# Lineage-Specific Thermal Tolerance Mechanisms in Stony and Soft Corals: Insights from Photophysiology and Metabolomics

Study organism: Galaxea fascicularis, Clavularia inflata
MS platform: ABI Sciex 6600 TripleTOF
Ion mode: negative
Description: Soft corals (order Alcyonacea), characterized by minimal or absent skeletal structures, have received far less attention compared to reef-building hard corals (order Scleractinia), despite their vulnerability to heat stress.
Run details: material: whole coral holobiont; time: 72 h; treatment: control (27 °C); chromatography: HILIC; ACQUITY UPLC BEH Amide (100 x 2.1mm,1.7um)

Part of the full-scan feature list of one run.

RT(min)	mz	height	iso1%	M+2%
1.24	283.192	8.7e5	-	-
1.25	101.024	1.0e7	-	-
1.25	137.036	3.5e6	-	-
1.25	205.051	1.6e6	-	-
1.25	136.015	1.5e6	-	-
1.25	391.213	1.1e6	-	-
1.25	914.652	9.9e5	-	-
1.25	858.596	9.5e5	-	-
1.25	176.010	8.9e5	-	-
1.25	188.002	8.5e5	-	-
1.25	85.008	7.4e5	-	-
1.25	138.971	6.6e5	-	-
1.26	249.028	8.9e6	8	31
1.26	321.109	7.3e6	12	-
1.26	900.642	5.1e6	65	-
1.26	830.563	2.8e6	-	-
1.26	428.131	2.7e6	-	-
1.26	213.052	2.4e6	-	-
1.26	886.626	1.8e6	68	-
1.26	73.029	1.7e6	-	-
1.26	383.109	1.4e6	-	-
1.26	387.148	8.9e5	-	-
1.26	242.013	6.5e5	-	-
1.27	844.579	5.7e6	42	13
1.27	762.530	1.1e6	-	-
1.27	189.005	1.0e6	-	-
1.27	234.041	7.7e5	-	-
1.27	265.057	7.4e5	-	-
1.27	158.036	6.4e5	-	-
1.29	692.459	1.3e7	40	10
1.29	186.041	6.0e6	-	-
1.29	551.163	1.4e6	-	-
1.29	818.592	1.1e6	-	-
1.30	199.134	8.8e6	12	-
1.30	207.045	5.8e6	-	-
1.30	637.429	2.5e6	39	-
1.30	134.895	2.0e6	-	-
1.30	240.051	1.8e6	-	-
1.30	289.076	1.6e6	-	-
1.30	994.581	1.1e6	-	-
1.30	257.028	1.0e6	-	-
1.30	99.926	8.9e5	-	-
1.31	196.062	3.9e6	-	-
1.31	831.565	1.3e6	-	-
1.31	717.385	8.2e5	-	-
1.32	678.444	5.1e6	-	-
1.32	180.034	3.1e6	-	-
1.32	185.043	2.2e6	-	-
1.32	169.062	1.7e6	-	-
1.32	623.411	1.0e6	-	-
1.32	322.078	9.9e5	-	-
1.32	676.428	8.4e5	-	-
1.32	149.977	7.5e5	-	-
1.32	154.051	6.2e5	-	-
1.33	155.046	1.0e7	-	-
1.33	560.417	3.4e6	31	-
1.33	737.452	2.9e6	42	-
1.33	141.031	2.8e6	-	-
1.33	610.407	2.1e6	44	-
1.33	690.444	2.1e6	35	-
1.33	183.041	1.8e6	-	-
1.33	197.057	1.7e6	-	-
1.33	165.031	1.3e6	-	-
1.33	572.417	1.1e6	-	-
1.33	179.046	1.1e6	-	-
1.33	988.616	1.0e6	-	-
1.33	1089.569	8.8e5	-	-
1.33	107.061	6.5e5	-	-
1.34	288.073	1.1e7	-	-
1.34	113.058	1.8e6	-	-
1.34	266.067	7.8e5	-	-
1.34	431.168	7.8e5	-	-
1.35	582.379	2.6e6	35	-
1.35	679.447	2.1e6	25	-
1.35	1087.557	7.6e5	-	-
1.35	1018.538	7.6e5	-	-
1.35	580.362	7.5e5	-	-
1.35	371.110	7.0e5	-	-
1.36	662.412	4.3e6	42	-
1.36	609.350	8.5e5	-	-
1.36	596.394	8.1e5	-	-
1.37	629.318	2.5e6	42	-
1.37	607.382	1.1e6	-	-
1.37	989.619	8.6e5	-	-
1.37	181.016	8.0e5	-	-
1.37	192.042	7.8e5	-	-
1.37	525.308	7.3e5	-	-
1.37	194.057	7.0e5	-	-
1.37	80.014	6.4e5	-	-
1.38	195.103	7.7e6	-	-
1.38	627.303	5.1e6	32	-
1.38	1071.554	3.8e6	68	-
1.38	394.126	1.8e6	-	-
1.38	306.120	9.9e5	-	-
1.38	209.021	8.3e5	-	-
1.38	355.189	8.1e5	-	-
1.38	1086.564	8.1e5	-	-
1.38	266.053	7.8e5	-	-
1.40	1073.568	4.9e6	54	-
1.40	271.207	2.1e6	-	-
1.40	584.376	9.0e5	-	-
1.40	992.521	6.9e5	-	-
1.40	177.092	6.9e5	-	-
1.40	863.490	6.5e5	-	-
1.41	315.197	5.2e6	23	-
1.41	310.971	1.3e6	-	-
1.42	320.062	1.6e6	-	-
1.42	206.046	1.1e6	-	-
1.42	123.009	1.1e6	-	-
1.42	645.433	9.8e5	-	-
1.42	509.276	6.9e5	-	-
1.42	153.067	6.3e5	-	-
1.43	91.030	4.7e6	-	-
1.43	158.046	4.0e6	-	-
1.43	504.347	2.3e6	-	-
1.43	650.413	1.4e6	-	-
1.43	508.133	1.2e6	-	-
1.43	196.106	1.2e6	-	-
1.43	635.332	1.1e6	-	-
1.43	787.461	9.1e5	-	-
1.44	531.357	1.2e7	31	7
1.44	868.579	8.1e6	53	23
1.44	265.023	5.8e6	13	37
1.44	1047.552	3.2e6	66	-
1.44	328.079	3.0e6	-	-
1.44	353.030	2.1e6	-	-
1.44	1045.538	1.9e6	-	-
1.44	567.159	1.8e6	-	-
1.44	786.530	1.3e6	-	-
1.44	813.548	1.1e6	-	-
1.44	380.110	8.2e5	-	-
1.44	914.579	6.2e5	-	-
1.45	393.072	1.2e7	15	-
1.45	202.036	9.6e6	8	-
1.45	111.009	3.6e6	-	-
1.45	308.973	1.4e6	-	-
1.45	761.412	1.3e6	-	-
1.45	255.063	9.1e5	-	-
1.45	185.000	7.4e5	-	-
1.46	129.019	8.5e6	-	-
1.46	184.025	5.4e6	-	-
1.46	568.280	3.7e6	35	-
1.46	112.004	1.8e6	-	-
1.46	136.004	1.7e6	-	-
1.46	681.349	1.5e6	-	-
1.46	1075.577	1.2e6	-	-
1.46	378.265	9.8e5	-	-
1.46	125.007	9.0e5	-	-
1.46	411.311	8.4e5	-	-
1.46	243.992	7.1e5	-	-
1.46	710.428	7.1e5	-	-
1.47	854.564	5.3e6	61	-
1.47	1046.540	1.6e6	-	-
1.47	747.396	9.0e5	-	-
1.47	772.514	7.7e5	-	-
1.47	241.083	7.1e5	-	-
1.47	261.186	6.8e5	-	-
1.48	912.634	5.3e6	53	-
1.48	393.301	4.3e6	31	-
1.48	866.563	1.5e6	-	-
1.48	404.120	1.1e6	-	-
1.48	375.291	1.1e6	-	-
1.48	328.972	7.3e5	-	-
1.48	239.056	7.3e5	-	-
1.48	799.533	7.0e5	-	-
1.48	234.078	6.7e5	-	-
1.49	304.068	1.2e7	13	4
1.49	517.342	1.1e7	27	-
1.49	80.965	5.7e6	-	-
1.49	736.538	4.9e6	48	18
1.49	490.331	3.3e6	39	-
1.49	278.078	1.5e6	-	-
1.49	277.057	1.1e6	-	-
1.49	179.035	9.6e5	-	-
1.49	180.016	7.9e5	-	-
1.49	748.536	7.7e5	-	-
1.49	130.023	7.2e5	-	-
1.51	733.380	8.6e6	39	11
1.51	211.098	1.5e6	-	-
1.51	211.134	1.0e6	-	-
1.51	438.152	7.4e5	-	-
1.51	144.057	7.4e5	-	-
1.51	148.040	7.1e5	-	-
1.51	621.386	6.8e5	-	-
1.52	349.202	4.9e6	-	-
1.52	151.040	3.2e6	-	-
1.52	169.087	2.4e6	-	-
1.52	603.251	2.3e6	40	-
1.52	463.303	1.5e6	-	-
1.52	951.573	1.1e6	-	-
1.52	447.134	1.1e6	-	-
1.52	86.001	9.9e5	-	-
1.52	347.187	8.9e5	-	-
1.52	525.308	8.0e5	-	-
1.52	795.611	7.9e5	-	-
1.52	271.057	7.5e5	-	-
1.53	249.036	4.6e6	-	-
1.53	421.273	4.5e6	21	-
1.53	197.082	3.8e6	-	-
1.53	629.195	1.9e6	-	-
